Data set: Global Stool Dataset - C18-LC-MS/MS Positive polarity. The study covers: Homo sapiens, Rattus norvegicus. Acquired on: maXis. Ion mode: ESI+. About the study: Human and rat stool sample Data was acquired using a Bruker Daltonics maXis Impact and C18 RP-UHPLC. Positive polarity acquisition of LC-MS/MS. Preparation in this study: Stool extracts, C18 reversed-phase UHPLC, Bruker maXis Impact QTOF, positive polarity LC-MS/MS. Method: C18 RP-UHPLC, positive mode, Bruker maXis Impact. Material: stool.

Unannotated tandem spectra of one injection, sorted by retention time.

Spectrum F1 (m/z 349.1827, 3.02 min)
349.1816 <999>; 345.7325 <112>; 345.1634 <75>; 329.9562 <80>; 326.8990 <77>; 303.1924 <91>; 291.8628 <78>; 288.8951 <99>; 282.8946 <77>; 281.1318 <70>; 269.1320 <72>; 267.1234 <80>; 264.9248 <80>; 263.8289 <122>; 256.0847 <73>; 251.9180 <83>; 249.0390 <90>; 246.9194 <90>; 243.8269 <70>; 232.9306 <73>; 223.9910 <98>; 209.0096 <72>; 206.9653 <85>; 204.0837 <130>; 202.9464 <73>; 201.1321 <86>; 177.0981 <83>; 164.9935 <101>; 163.0228 <96>; 158.0779 <77>; 140.9958 <93>; 139.0526 <90>; 118.0651 <78>; 107.0514 <108>; 99.9926 <98>; 98.9773 <134>

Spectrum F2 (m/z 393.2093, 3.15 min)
393.2092 <999>; 383.1388 <119>; 378.2357 <137>; 376.9530 <135>; 371.1661 <119>; 355.9550 <125>; 349.1232 <158>; 347.1792 <115>; 343.1127 <107>; 337.0559 <125>; 335.1897 <142>; 333.9556 <123>; 329.1782 <137>; 327.1605 <107>; 325.1471 <142>; 317.9599 <107>; 307.9924 <107>; 300.9985 <144>; 297.0792 <107>; 294.1838 <123>; 288.9828 <139>; 240.0894 <121>; 230.0569 <129>; 216.0885 <332>; 212.0993 <131>; 204.0894 <211>; 183.1217 <109>; 179.0419 <162>; 173.1019 <133>; 151.0755 <121>; 141.0359 <109>; 141.0052 <139>; 136.0771 <142>; 100.9731 <133>

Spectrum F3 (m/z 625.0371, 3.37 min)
623.0300 <312>; 622.0280 <999>; 558.0147 <51>; 541.0079 <33>; 540.0043 <146>; 477.9886 <51>; 475.9917 <33>; 455.9857 <33>; 415.9720 <24>; 413.9764 <21>; 393.9705 <36>; 331.9543 <25>

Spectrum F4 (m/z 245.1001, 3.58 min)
245.0963 <143>; 219.0141 <99>; 210.9196 <131>; 209.9217 <78>; 209.0843 <99>; 207.1369 <85>; 206.9767 <90>; 206.1024 <101>; 200.1211 <99>; 199.1295 <86>; 198.9332 <115>; 192.0011 <78>; 189.1167 <99>; 188.9718 <88>; 186.1113 <194>; 184.2111 <85>; 173.0966 <125>; 161.9558 <81>; 154.9662 <90>; 154.0617 <117>; 149.9901 <113>; 148.0878 <74>; 144.0956 <106>; 136.0052 <85>; 132.9619 <95>; 130.0853 <330>; 121.0869 <76>; 112.0769 <88>; 111.9148 <95>; 107.0521 <161>; 101.0609 <999>; 100.0741 <94>; 99.0030 <97>; 95.0841 <83>; 88.0817 <152>; 87.0448 <327>

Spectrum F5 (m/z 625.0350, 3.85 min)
623.0311 <321>; 622.0284 <999>; 558.0149 <52>; 541.0078 <40>; 540.0048 <125>; 477.9887 <77>; 475.9935 <37>; 455.9868 <31>; 415.9728 <22>; 413.9755 <20>; 393.9715 <43>; 351.9581 <21>

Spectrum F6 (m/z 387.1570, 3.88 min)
363.2380 <79>; 341.2297 <83>; 335.1951 <65>; 313.1990 <98>; 302.0065 <64>; 288.1756 <83>; 273.3229 <62>; 267.0486 <124>; 263.9807 <71>; 255.9510 <71>; 245.1673 <196>; 245.0685 <64>; 240.0633 <65>; 233.1339 <71>; 224.0415 <61>; 222.8735 <61>; 219.1170 <71>; 217.9444 <71>; 213.9419 <69>; 212.9195 <71>; 190.0885 <61>; 186.0967 <73>; 181.1033 <135>; 180.1021 <999>; 173.0574 <81>; 168.9514 <80>; 168.1031 <119>; 167.0919 <62>; 166.0854 <126>; 165.0241 <64>; 163.0811 <80>; 162.0865 <73>; 138.0898 <85>; 124.0748 <97>; 123.0440 <66>; 97.0660 <67>

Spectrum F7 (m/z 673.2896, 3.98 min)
673.2878 <999>; 623.0326 <95>; 622.0327 <166>; 602.0220 <212>; 575.5142 <99>; 552.5584 <104>; 548.2076 <194>; 542.0238 <109>; 538.2903 <92>; 495.9989 <94>; 480.2306 <108>; 469.2529 <201>; 468.0573 <108>; 467.3264 <128>; 466.2310 <101>; 426.1806 <123>; 423.9999 <111>; 419.1707 <97>; 409.0765 <92>; 397.2179 <165>; 395.2975 <90>; 389.1238 <97>; 385.0792 <97>; 384.0421 <99>; 381.1139 <101>; 374.1481 <104>; 361.1230 <128>; 345.1764 <186>; 344.1727 <664>; 343.1635 <309>; 330.9372 <114>; 319.1300 <130>; 292.0563 <90>; 221.0134 <97>; 213.1748 <95>; 187.1179 <120>

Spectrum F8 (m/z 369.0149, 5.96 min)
331.2190 <197>; 327.1039 <157>; 323.2273 <164>; 306.9501 <167>; 305.1311 <195>; 297.9996 <177>; 297.1958 <187>; 288.9955 <170>; 285.8954 <167>; 284.9537 <187>; 278.0966 <192>; 271.9345 <268>; 270.0297 <142>; 269.2644 <228>; 269.0929 <149>; 268.9041 <144>; 268.2611 <999>; 260.0803 <152>; 255.0390 <167>; 247.9308 <175>; 245.9426 <144>; 233.1097 <212>; 222.9449 <149>; 218.0296 <152>; 175.1141 <154>; 155.0306 <147>; 141.0053 <152>; 133.9887 <152>; 133.0193 <172>; 131.9572 <142>; 120.0936 <144>; 117.0003 <177>; 100.9701 <185>; 97.9947 <187>

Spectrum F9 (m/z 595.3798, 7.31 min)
595.3782 <999>; 589.9410 <44>; 536.0328 <40>; 533.2470 <45>; 531.3251 <48>; 523.7632 <52>; 509.2732 <108>; 497.2443 <40>; 489.3051 <53>; 479.2076 <44>; 474.8176 <46>; 470.2711 <47>; 438.1624 <42>; 367.2278 <41>; 345.2522 <46>; 333.9134 <53>; 319.2186 <86>; 314.1816 <63>; 302.0610 <61>; 301.0607 <44>; 297.0622 <45>; 278.9892 <49>; 271.1908 <44>; 255.1629 <46>; 216.7662 <40>; 216.0964 <43>; 214.1281 <45>; 208.9867 <40>; 205.1560 <40>; 176.9764 <42>; 172.0729 <48>; 164.9201 <61>; 149.9707 <40>; 144.9875 <59>; 135.0009 <44>; 125.0525 <40>

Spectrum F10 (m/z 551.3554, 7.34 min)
551.3532 <999>; 525.2386 <57>; 513.2110 <57>; 492.2739 <61>; 477.7770 <66>; 470.2584 <56>; 466.8456 <71>; 451.9402 <57>; 449.2477 <83>; 432.0209 <64>; 425.9267 <70>; 420.9968 <61>; 409.3585 <69>; 371.9636 <64>; 356.9381 <58>; 340.8226 <59>; 338.9569 <67>; 313.1188 <57>; 308.8481 <56>; 299.9132 <61>; 295.0235 <75>; 285.9225 <67>; 257.1680 <56>; 231.9547 <65>; 215.1127 <64>; 208.8891 <57>; 206.0483 <70>; 204.7974 <55>; 203.9192 <59>; 203.0655 <73>; 200.9772 <56>; 183.1013 <62>; 175.9940 <57>; 172.0950 <64>; 171.0643 <89>; 98.9873 <73>

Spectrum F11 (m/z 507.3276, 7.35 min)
507.3293 <999>; 433.1829 <54>; 421.2183 <63>; 414.0784 <60>; 406.1228 <59>; 402.1939 <71>; 381.1857 <59>; 374.8295 <52>; 365.0671 <59>; 362.0761 <111>; 359.8513 <53>; 359.1539 <51>; 355.1562 <71>; 343.2125 <58>; 339.0997 <78>; 322.1108 <64>; 313.2064 <62>; 311.8497 <57>; 310.9589 <51>; 273.2180 <65>; 256.0530 <64>; 254.0907 <65>; 227.9811 <59>; 227.1263 <50>; 224.9261 <63>; 218.8642 <55>; 183.0555 <59>; 181.0490 <63>; 172.0735 <61>; 171.0678 <51>; 168.8620 <52>; 159.0092 <50>; 155.0712 <127>; 142.0650 <70>; 139.0761 <51>; 124.0873 <82>

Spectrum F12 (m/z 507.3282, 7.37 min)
507.3298 <999>; 489.1998 <75>; 469.1209 <88>; 449.2101 <103>; 426.2263 <85>; 420.8990 <71>; 413.2334 <69>; 401.1739 <77>; 395.2506 <69>; 390.9973 <91>; 377.1890 <71>; 373.9525 <78>; 373.1801 <72>; 371.2738 <77>; 342.9363 <74>; 337.0855 <68>; 332.1286 <71>; 326.0084 <71>; 325.9510 <99>; 307.1977 <85>; 301.8894 <79>; 301.1481 <68>; 291.0349 <82>; 263.0547 <75>; 256.9765 <84>; 254.0971 <81>; 247.0134 <96>; 229.8642 <85>; 222.0761 <68>; 212.1227 <75>; 199.0989 <84>; 184.8731 <79>; 184.0980 <74>; 162.9164 <71>; 156.9626 <69>; 124.9415 <79>

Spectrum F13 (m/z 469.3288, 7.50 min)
469.3282 <999>; 451.3266 <60>; 443.1837 <51>; 426.2101 <51>; 413.8238 <67>; 413.0476 <62>; 387.2090 <52>; 381.2388 <47>; 377.1698 <53>; 375.0376 <57>; 374.0603 <45>; 372.1402 <58>; 370.0758 <65>; 357.9758 <71>; 337.1367 <59>; 322.9430 <58>; 307.0306 <48>; 283.1693 <46>; 281.1155 <64>; 256.9511 <62>; 248.9608 <45>; 232.9916 <52>; 232.0669 <73>; 225.0816 <70>; 204.8886 <67>; 199.0681 <56>; 197.1261 <45>; 173.0995 <63>; 172.1044 <71>; 170.0371 <53>; 159.0143 <60>; 137.0578 <56>; 127.0616 <57>; 119.0480 <49>; 113.9815 <69>; 105.0370 <54>

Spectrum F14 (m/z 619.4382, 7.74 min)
619.4364 <246>; 559.0204 <38>; 558.0165 <331>; 541.0084 <139>; 540.0052 <999>; 494.0033 <48>; 478.9856 <41>; 477.9883 <337>; 475.9933 <211>; 457.9828 <59>; 455.9883 <190>; 415.9717 <158>; 413.9771 <139>; 411.9792 <38>; 395.9654 <90>; 393.9704 <256>; 391.9762 <52>; 353.9561 <64>; 351.9586 <157>; 349.9620 <42>; 333.9509 <52>; 331.9533 <125>; 329.9559 <48>; 311.9446 <43>; 309.9516 <63>; 292.9221 <37>; 291.9368 <66>; 290.9290 <44>; 289.9440 <80>; 274.9318 <55>; 269.9364 <69>; 267.9385 <38>; 248.9790 <41>; 247.9350 <48>; 229.9191 <37>; 186.9636 <45>

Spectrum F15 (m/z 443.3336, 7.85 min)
443.3340 <999>; 441.3271 <46>; 440.3336 <47>; 363.1552 <45>; 343.1315 <41>; 337.9987 <54>; 335.1974 <48>; 334.2335 <60>; 327.2804 <56>; 322.1752 <43>; 321.1981 <41>; 310.1318 <53>; 298.0604 <52>; 277.1130 <46>; 256.8969 <42>; 256.8204 <43>; 254.1066 <44>; 250.0128 <47>; 247.1418 <41>; 247.0540 <47>; 243.2067 <42>; 235.1359 <60>; 227.0520 <53>; 217.1031 <56>; 191.1456 <61>; 189.1689 <46>; 184.8704 <58>; 173.1361 <51>; 173.0943 <132>; 165.1291 <45>; 161.1328 <53>; 158.9341 <65>; 148.0825 <49>; 145.1001 <44>; 130.9978 <54>; 110.9789 <56>

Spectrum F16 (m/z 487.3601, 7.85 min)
487.3579 <999>; 485.3686 <73>; 437.1812 <70>; 385.0290 <77>; 378.2052 <77>; 377.2083 <96>; 372.9459 <88>; 357.3402 <77>; 343.2282 <110>; 325.2048 <80>; 304.0245 <69>; 301.9516 <78>; 299.1082 <73>; 286.8478 <69>; 274.9791 <67>; 272.9060 <69>; 265.0966 <78>; 252.9006 <77>; 246.8603 <70>; 232.8398 <63>; 222.9154 <67>; 220.9133 <104>; 211.1133 <82>; 204.0641 <96>; 200.9012 <75>; 192.9833 <67>; 184.0765 <107>; 174.0608 <77>; 173.0106 <71>; 172.0939 <171>; 164.9298 <74>; 159.9785 <66>; 130.0937 <75>; 128.9578 <95>; 119.0501 <64>; 117.0692 <66>

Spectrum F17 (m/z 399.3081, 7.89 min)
399.3082 <999>; 397.2394 <85>; 381.3123 <106>; 379.3155 <111>; 353.9694 <85>; 352.9527 <108>; 349.0009 <83>; 325.9545 <88>; 305.1139 <115>; 287.1951 <108>; 268.9756 <102>; 261.9369 <94>; 259.1674 <108>; 257.1932 <90>; 253.1345 <106>; 247.9388 <85>; 245.1584 <112>; 240.9608 <88>; 232.0970 <118>; 215.1414 <308>; 199.1494 <99>; 194.9936 <87>; 175.1180 <117>; 173.0971 <80>; 173.0733 <91>; 161.0969 <83>; 145.0019 <96>; 139.9944 <82>; 133.1065 <115>; 132.9850 <91>; 128.9533 <87>; 126.9652 <85>; 119.9651 <112>; 117.9606 <210>; 115.9646 <103>; 90.9521 <99>

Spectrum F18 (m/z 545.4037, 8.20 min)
545.4001 <999>; 510.7906 <70>; 502.1508 <85>; 499.4857 <74>; 494.0001 <83>; 478.6986 <74>; 463.1414 <96>; 433.4394 <81>; 414.9000 <92>; 395.3137 <74>; 379.3774 <89>; 364.9683 <74>; 363.8411 <72>; 335.9219 <113>; 333.7936 <66>; 318.8790 <81>; 312.8792 <118>; 290.9093 <76>; 286.1645 <72>; 273.1194 <76>; 270.9258 <72>; 255.0645 <72>; 230.8387 <115>; 218.8936 <142>; 217.0679 <83>; 215.0573 <83>; 210.9342 <103>; 199.1016 <78>; 187.0066 <79>; 185.8827 <79>; 182.0213 <105>; 164.9208 <74>; 162.0496 <102>; 158.0255 <89>; 150.9706 <92>; 123.9456 <118>

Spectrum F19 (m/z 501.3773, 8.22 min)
501.3742 <999>; 498.4156 <65>; 498.3224 <73>; 439.2704 <85>; 404.0980 <78>; 397.7610 <61>; 395.7843 <61>; 379.2149 <73>; 364.9418 <87>; 326.8165 <97>; 322.9749 <90>; 319.2449 <78>; 288.9527 <71>; 285.8855 <71>; 285.8418 <92>; 276.8350 <70>; 254.1193 <61>; 240.9825 <66>; 237.1094 <88>; 235.0932 <87>; 233.7903 <66>; 232.0305 <87>; 224.8817 <70>; 223.8781 <78>; 220.1075 <105>; 200.0370 <68>; 185.0244 <83>; 184.8893 <110>; 181.0330 <95>; 175.0358 <75>; 174.1001 <71>; 174.0660 <75>; 172.9452 <112>; 172.0938 <88>; 147.0898 <71>; 91.0546 <148>

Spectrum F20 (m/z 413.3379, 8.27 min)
395.3285 <326>; 356.1534 <368>; 349.0268 <331>; 348.8040 <331>; 283.2326 <379>; 269.1962 <390>; 260.1720 <363>; 259.1670 <331>; 258.1985 <315>; 251.1456 <326>; 247.1666 <609>; 243.1755 <331>; 241.1601 <331>; 231.1741 <481>; 229.1588 <999>; 215.1452 <860>; 213.1628 <694>; 213.1257 <507>; 205.0563 <342>; 190.1380 <336>; 190.1133 <331>; 189.1340 <406>; 175.1138 <646>; 171.1184 <641>; 171.0070 <507>; 161.0968 <438>; 159.1225 <347>; 159.0798 <529>; 151.0805 <326>; 147.0810 <470>; 145.0994 <582>; 137.0991 <363>; 133.0751 <342>; 121.0675 <352>; 105.0673 <331>; 97.1033 <315>

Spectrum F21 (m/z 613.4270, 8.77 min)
613.4279 <999>; 469.3722 <74>; 446.7232 <64>; 437.2520 <65>; 398.7129 <57>; 396.7304 <65>; 385.7317 <61>; 365.1851 <57>; 355.1302 <72>; 353.2817 <75>; 331.1801 <79>; 325.7827 <89>; 325.1046 <64>; 310.2790 <70>; 292.8796 <57>; 291.8632 <70>; 284.8229 <109>; 284.1101 <97>; 283.0856 <58>; 271.2075 <82>; 264.1362 <67>; 262.8969 <57>; 256.9546 <79>; 246.1425 <70>; 230.1477 <75>; 229.1384 <67>; 226.9587 <87>; 216.0470 <57>; 214.1196 <75>; 199.0653 <64>; 184.8890 <58>; 164.9403 <85>; 133.0882 <84>; 115.9640 <79>; 107.9669 <71>; 90.9731 <57>

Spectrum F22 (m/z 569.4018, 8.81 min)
569.3979 <999>; 534.0233 <129>; 511.3251 <157>; 453.1709 <155>; 448.2495 <103>; 430.2004 <113>; 427.9930 <113>; 399.2924 <142>; 372.1667 <124>; 362.1971 <139>; 338.0753 <103>; 326.9782 <100>; 317.2586 <144>; 311.3092 <111>; 309.1591 <113>; 299.3109 <111>; 291.9071 <103>; 273.0701 <108>; 250.0504 <162>; 242.8470 <147>; 240.9886 <100>; 236.9961 <116>; 229.0269 <124>; 228.1161 <142>; 221.0816 <121>; 220.9486 <108>; 212.0763 <113>; 202.1005 <111>; 190.9036 <134>; 185.0704 <126>; 184.8881 <260>; 183.1174 <116>; 172.0987 <147>; 133.0881 <165>; 130.0481 <134>; 109.1060 <100>

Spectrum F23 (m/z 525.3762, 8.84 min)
525.3729 <999>; 522.6401 <88>; 522.5764 <95>; 522.3265 <81>; 507.4038 <91>; 500.1214 <77>; 497.8431 <91>; 485.1756 <86>; 479.1685 <114>; 448.1443 <79>; 441.7948 <79>; 423.2924 <118>; 409.9822 <84>; 371.8039 <77>; 333.0894 <91>; 279.0490 <81>; 268.1122 <79>; 260.1445 <97>; 254.0907 <75>; 246.8946 <93>; 246.0861 <114>; 220.8570 <126>; 212.0966 <82>; 203.0853 <82>; 200.1522 <72>; 184.8865 <97>; 181.9516 <109>; 179.0774 <102>; 172.0912 <81>; 164.9278 <100>; 156.9476 <91>; 146.1028 <75>; 138.9073 <77>; 133.0858 <81>; 90.0670 <130>; 85.0390 <132>

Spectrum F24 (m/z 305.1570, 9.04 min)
305.1554 <999>; 303.1388 <107>; 264.2039 <100>; 252.1203 <109>; 251.1300 <123>; 247.2259 <125>; 245.2293 <132>; 240.0822 <107>; 239.1189 <112>; 238.1177 <130>; 237.9214 <100>; 235.1115 <125>; 234.1492 <134>; 208.0997 <127>; 206.1569 <130>; 203.1732 <123>; 202.0611 <130>; 200.9914 <98>; 195.0937 <102>; 194.0980 <143>; 190.1357 <114>; 185.1083 <107>; 184.8904 <100>; 181.9839 <102>; 177.1512 <96>; 175.1221 <107>; 171.1172 <96>; 159.1171 <107>; 152.0720 <100>; 142.1032 <141>; 136.0870 <109>; 133.0354 <171>; 120.0850 <150>; 110.0843 <157>; 105.0675 <102>; 91.0490 <98>

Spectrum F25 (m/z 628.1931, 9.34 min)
625.0577 <100>; 554.9777 <90>; 429.1659 <94>; 429.0972 <178>; 402.7401 <102>; 373.0979 <118>; 372.0986 <334>; 371.1026 <234>; 361.0326 <126>; 360.0286 <118>; 359.0268 <356>; 357.0668 <285>; 356.0687 <410>; 355.0702 <682>; 342.0206 <124>; 341.0225 <86>; 300.0605 <114>; 299.1011 <90>; 299.0602 <999>; 297.0816 <118>; 286.0111 <280>; 285.0079 <578>; 284.0395 <96>; 281.0503 <425>; 267.9998 <99>; 267.0004 <223>; 235.1479 <88>; 225.0432 <345>; 223.0630 <844>; 207.0394 <115>; 169.0578 <111>; 168.0569 <136>; 167.0548 <100>; 165.0753 <88>; 151.1636 <116>; 149.0429 <174>

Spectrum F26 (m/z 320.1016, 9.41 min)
318.2191 <136>; 291.1061 <88>; 290.1184 <73>; 283.1758 <89>; 278.1598 <78>; 267.1594 <63>; 254.1125 <327>; 253.1192 <135>; 252.1163 <999>; 240.1314 <63>; 235.8925 <81>; 218.1472 <62>; 210.0862 <73>; 196.1169 <67>; 192.1060 <89>; 187.1208 <75>; 184.8866 <83>; 184.0576 <60>; 179.0828 <65>; 177.1466 <174>; 176.1439 <140>; 174.1264 <71>; 172.1174 <94>; 171.0912 <81>; 168.0879 <73>; 167.0607 <73>; 165.0243 <81>; 162.0952 <125>; 156.0846 <63>; 153.9360 <68>; 152.0428 <83>; 148.0728 <68>; 143.0740 <68>; 135.0842 <104>; 134.0956 <83>; 109.0645 <107>

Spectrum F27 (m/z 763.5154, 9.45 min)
756.5094 <66>; 744.4727 <75>; 663.4527 <171>; 601.4850 <65>; 599.5362 <63>; 599.0106 <90>; 594.2175 <71>; 554.3829 <76>; 541.0110 <58>; 518.0005 <90>; 516.3548 <88>; 437.7797 <78>; 435.1961 <111>; 431.8637 <88>; 415.0173 <68>; 402.1418 <60>; 399.0222 <61>; 393.7498 <65>; 383.7385 <71>; 380.2414 <70>; 370.7795 <60>; 340.2317 <93>; 324.8103 <68>; 317.0319 <61>; 301.1849 <88>; 268.0992 <58>; 254.0526 <103>; 245.1108 <71>; 239.9095 <66>; 228.9787 <58>; 184.8910 <96>; 184.0717 <83>; 181.9462 <60>; 164.0806 <86>; 103.0778 <93>; 101.0715 <999>

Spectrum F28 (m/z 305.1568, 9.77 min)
305.1572 <999>; 303.1423 <170>; 290.1605 <119>; 274.8538 <101>; 272.1281 <96>; 264.2168 <92>; 262.1269 <126>; 249.1019 <109>; 247.8984 <103>; 244.1563 <90>; 231.1984 <109>; 228.9066 <153>; 221.1586 <124>; 219.2056 <105>; 212.2472 <115>; 209.1104 <132>; 207.0856 <155>; 204.1805 <90>; 194.0786 <96>; 192.1143 <126>; 184.1088 <130>; 180.9741 <101>; 170.0318 <94>; 168.0054 <92>; 164.0756 <142>; 162.9062 <90>; 159.0168 <98>; 158.0730 <138>; 155.0208 <149>; 150.0876 <157>; 143.0454 <130>; 136.0726 <113>; 123.0927 <113>; 121.1000 <103>; 97.0778 <113>; 80.9496 <138>

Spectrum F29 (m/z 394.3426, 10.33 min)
394.3405 <999>; 382.2376 <40>; 382.1521 <54>; 379.3434 <41>; 379.3145 <35>; 354.9846 <40>; 350.1206 <48>; 347.0879 <40>; 324.2670 <57>; 324.0808 <39>; 322.2380 <78>; 319.3133 <48>; 308.1402 <57>; 299.1537 <42>; 256.0827 <52>; 255.1323 <35>; 252.9680 <46>; 248.0967 <57>; 244.1387 <41>; 238.0697 <39>; 221.1597 <40>; 206.0837 <38>; 203.0270 <36>; 195.8842 <36>; 195.0961 <37>; 188.1541 <36>; 173.1032 <36>; 159.0781 <40>; 153.0160 <44>; 151.0918 <39>; 149.0235 <95>; 146.0320 <45>; 137.0869 <46>; 134.0971 <198>; 125.0938 <40>; 121.0270 <46>

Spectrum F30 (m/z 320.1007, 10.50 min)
318.3056 <93>; 318.1220 <85>; 303.1460 <84>; 292.1091 <93>; 278.1446 <144>; 276.1125 <96>; 273.1209 <84>; 261.1346 <94>; 255.1105 <150>; 254.1120 <164>; 253.1172 <134>; 252.1127 <999>; 234.1050 <93>; 213.0546 <85>; 194.1022 <102>; 194.0745 <105>; 180.1154 <84>; 178.1569 <118>; 177.1491 <226>; 176.1422 <604>; 172.0849 <100>; 167.9862 <100>; 159.1091 <87>; 157.0263 <84>; 154.0707 <84>; 148.1154 <148>; 145.8545 <98>; 144.0791 <91>; 135.0917 <150>; 134.0984 <107>; 133.0873 <84>; 131.0720 <89>; 124.0887 <114>; 119.0862 <126>; 117.9564 <82>; 108.0777 <91>

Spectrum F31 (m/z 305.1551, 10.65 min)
305.1558 <999>; 303.1366 <263>; 292.1059 <58>; 290.0876 <69>; 279.1371 <82>; 277.1444 <61>; 274.0913 <58>; 273.1146 <62>; 263.0628 <88>; 239.0590 <59>; 238.0611 <69>; 235.1162 <62>; 230.8888 <65>; 230.8646 <62>; 219.8939 <71>; 219.1337 <61>; 218.1195 <62>; 213.0896 <86>; 208.0153 <105>; 203.0842 <59>; 202.8632 <62>; 189.0556 <80>; 188.9928 <66>; 188.1164 <63>; 182.0740 <80>; 178.0562 <90>; 176.1011 <61>; 174.0650 <62>; 167.0754 <61>; 159.0534 <67>; 137.0988 <74>; 134.0824 <74>; 118.9670 <119>; 113.0572 <73>; 95.0875 <80>; 80.0500 <66>

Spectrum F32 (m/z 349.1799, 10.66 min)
349.1793 <999>; 347.2574 <99>; 347.2159 <86>; 347.1667 <235>; 346.6925 <71>; 333.3996 <81>; 323.9528 <84>; 308.1968 <95>; 294.1687 <86>; 287.0616 <75>; 280.0979 <71>; 275.1060 <103>; 274.1703 <90>; 272.1692 <126>; 266.1157 <213>; 265.1071 <222>; 264.1506 <70>; 261.1316 <71>; 260.1078 <77>; 259.0955 <93>; 252.1219 <71>; 250.1559 <82>; 228.2019 <84>; 223.1307 <101>; 222.0984 <95>; 210.0993 <75>; 200.0579 <71>; 198.0583 <108>; 194.1301 <88>; 173.9470 <84>; 151.0870 <73>; 149.0558 <92>; 146.0804 <75>; 141.0872 <106>; 131.0835 <101>; 124.0822 <103>

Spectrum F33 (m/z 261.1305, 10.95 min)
261.1317 <999>; 244.1060 <106>; 242.1561 <104>; 232.1571 <104>; 224.1156 <106>; 213.1194 <113>; 204.1743 <132>; 202.0983 <137>; 199.1237 <115>; 191.1572 <152>; 190.1279 <117>; 186.1290 <161>; 181.0085 <145>; 179.0026 <200>; 177.1063 <115>; 176.1413 <109>; 174.1047 <122>; 172.1117 <106>; 165.1107 <104>; 165.0886 <106>; 163.1216 <122>; 162.1075 <154>; 161.0950 <174>; 160.0862 <106>; 149.0905 <106>; 136.0862 <135>; 135.0908 <115>; 122.0864 <113>; 121.1043 <111>; 118.9696 <124>; 115.1281 <159>; 107.0739 <113>; 97.0776 <135>; 95.0549 <115>; 80.9511 <126>; 77.0391 <167>

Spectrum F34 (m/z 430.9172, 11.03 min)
429.2767 <67>; 390.1517 <43>; 385.1881 <51>; 370.2010 <45>; 345.2145 <51>; 325.2397 <59>; 320.0792 <57>; 306.1383 <43>; 297.9186 <39>; 296.0342 <48>; 293.1677 <42>; 284.0530 <41>; 268.1894 <51>; 268.0657 <70>; 264.1220 <43>; 259.0768 <55>; 255.9660 <48>; 255.1302 <42>; 254.0548 <47>; 252.8710 <43>; 246.0383 <45>; 243.0415 <39>; 229.9745 <62>; 228.9506 <40>; 228.1330 <40>; 226.9531 <663>; 219.1750 <53>; 210.0140 <44>; 209.0374 <41>; 189.0173 <38>; 184.8877 <92>; 161.1209 <38>; 159.9668 <62>; 158.9662 <999>; 91.9817 <39>; 90.9791 <503>
